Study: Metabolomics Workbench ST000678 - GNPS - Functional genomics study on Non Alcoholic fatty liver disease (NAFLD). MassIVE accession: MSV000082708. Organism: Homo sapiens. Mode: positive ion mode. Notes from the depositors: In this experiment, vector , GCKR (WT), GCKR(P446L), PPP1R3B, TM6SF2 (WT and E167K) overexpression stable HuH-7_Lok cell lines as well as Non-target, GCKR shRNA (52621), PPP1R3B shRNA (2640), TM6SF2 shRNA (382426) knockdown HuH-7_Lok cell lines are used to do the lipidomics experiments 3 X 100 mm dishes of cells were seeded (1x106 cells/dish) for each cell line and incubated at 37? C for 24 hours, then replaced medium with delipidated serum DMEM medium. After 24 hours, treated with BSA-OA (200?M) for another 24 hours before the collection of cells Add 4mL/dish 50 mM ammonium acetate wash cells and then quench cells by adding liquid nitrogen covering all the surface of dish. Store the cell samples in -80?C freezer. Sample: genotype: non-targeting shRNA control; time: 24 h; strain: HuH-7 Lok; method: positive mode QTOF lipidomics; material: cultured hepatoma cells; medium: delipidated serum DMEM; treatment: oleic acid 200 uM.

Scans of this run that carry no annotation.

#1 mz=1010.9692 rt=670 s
5-25%: 289.254	339.289	423.383	601.518	603.535	605.550	629.551	631.564	683.596	685.612	709.611	713.643	737.641	739.661	975.873	1007.675
>25%: 627.533	655.566	659.596	687.626	711.627	993.882

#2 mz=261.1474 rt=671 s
<5%: 102.128
5-25%: 54.990	99.977	140.955	142.026	158.993	159.034	159.938	163.143	177.063	201.062	218.197
>25%: 98.977	140.008	160.000	160.037

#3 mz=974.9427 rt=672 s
5-25%: 576.505	577.509	589.520	590.521	591.527	603.531	604.537	605.540	648.598	649.606	673.613	676.633	677.636	687.623	688.630	701.642	702.645
>25%: 674.616	675.618	689.635	703.653	957.874

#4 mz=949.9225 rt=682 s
5-25%: 538.491	550.489	552.506	565.517	566.520	591.534	592.536	648.597	661.609	678.647	689.641	704.660
>25%: 563.502	564.506	577.517	578.522	649.613	650.616	662.615	675.628	676.632	690.647

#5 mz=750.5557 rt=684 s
5-25%: 88.113	733.672
>25%: 369.349	370.354	371.359	750.557

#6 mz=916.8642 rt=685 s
<5%: 296.331	577.529	647.639	856.664
5-25%: 589.511	591.535	629.545	631.563
>25%: 575.505	603.534	617.551

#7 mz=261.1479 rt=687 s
5-25%: 118.945	123.079	141.008	219.122
>25%: 98.978	99.981	140.001	142.030	158.997	159.996	160.045	201.073	220.024	242.973

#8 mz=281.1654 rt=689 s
<5%: 121.027
5-25%: 206.088	207.091	281.166
>25%: 149.023	150.026	151.028

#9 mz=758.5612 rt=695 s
<5%: 281.050	341.026	429.092	503.114	617.544
5-25%: 184.071
>25%: 758.565

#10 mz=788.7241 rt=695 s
<5%: 381.348
5-25%: 185.075	301.286	603.534	647.500	729.653	745.486	771.706	786.091
>25%: 184.072	369.350	383.364	788.722

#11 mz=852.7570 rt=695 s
<5%: 551.505	552.509	553.509	577.519
5-25%: 578.518	579.526
>25%: 369.350	852.757

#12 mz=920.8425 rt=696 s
<5%: 575.495	578.522	579.532	595.545	605.545	675.616
5-25%: 369.353	623.575	647.574	649.593
>25%: 621.560	920.836

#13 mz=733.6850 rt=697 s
<5%: 147.116	175.150	185.075	229.195	273.263	287.269	301.294	341.333	347.327	365.346	431.379	445.397	525.462	579.508	592.540	593.534	607.544	621.570
5-25%: 184.072	367.336	369.351
>25%: 733.681

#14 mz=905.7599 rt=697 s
<5%: 888.787
5-25%: 577.517	578.518	603.534	631.559	632.570
>25%: 604.535	605.542	606.548

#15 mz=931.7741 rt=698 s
<5%: 605.543	649.512
5-25%: 606.546	630.557	914.825
>25%: 603.534	604.531	631.565	632.566

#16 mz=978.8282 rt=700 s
<5%: 607.545
5-25%: 564.506	565.509	577.516	591.532	592.534	593.541	606.551	676.626	677.642	690.642	691.650	703.656	718.677	719.688
>25%: 578.522	579.525	678.645	679.649	704.663	705.665	978.817

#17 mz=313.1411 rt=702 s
<5%: 212.141	296.226
5-25%: 205.085
>25%: 91.055	149.023

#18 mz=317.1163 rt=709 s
<5%: 146.078	196.917	256.955	256.970	258.102	259.085	299.153	299.209
5-25%: 88.113	282.251
>25%: 317.115

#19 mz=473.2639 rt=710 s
<5%: 88.109	88.115	378.910	438.302
5-25%: 59.064	413.279	413.329	456.330
>25%: 413.256	473.265

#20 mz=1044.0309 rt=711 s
<5%: 660.599	688.626	689.645	717.675
5-25%: 630.547	631.564	632.567	658.578	690.643	715.653	718.674	1026.947
>25%: 603.530	604.536	716.661	743.689	744.692

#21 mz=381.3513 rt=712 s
5-25%: 299.274
>25%: 102.128	103.131	381.350

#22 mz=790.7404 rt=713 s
<5%: 243.215	313.285
5-25%: 164.009	184.072	189.167	287.276	301.300	367.344	381.351	649.555	773.685	773.716
>25%: 369.350	383.366	605.552	649.514	790.737

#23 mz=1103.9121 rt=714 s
>25%: 1021.913	1103.923

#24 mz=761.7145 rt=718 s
<5%: 473.439	635.580
5-25%: 185.074	367.335	369.350
>25%: 184.072	761.716

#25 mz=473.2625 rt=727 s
<5%: 88.113	301.139	357.146	378.915	414.278
5-25%: 59.063
>25%: 413.266	473.264

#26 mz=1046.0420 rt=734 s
5-25%: 631.561	632.568	717.674	1028.965
>25%: 603.533	604.537	718.677	745.706	746.709

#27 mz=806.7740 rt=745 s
<5%: 747.510
5-25%: 789.739
>25%: 369.351	806.772
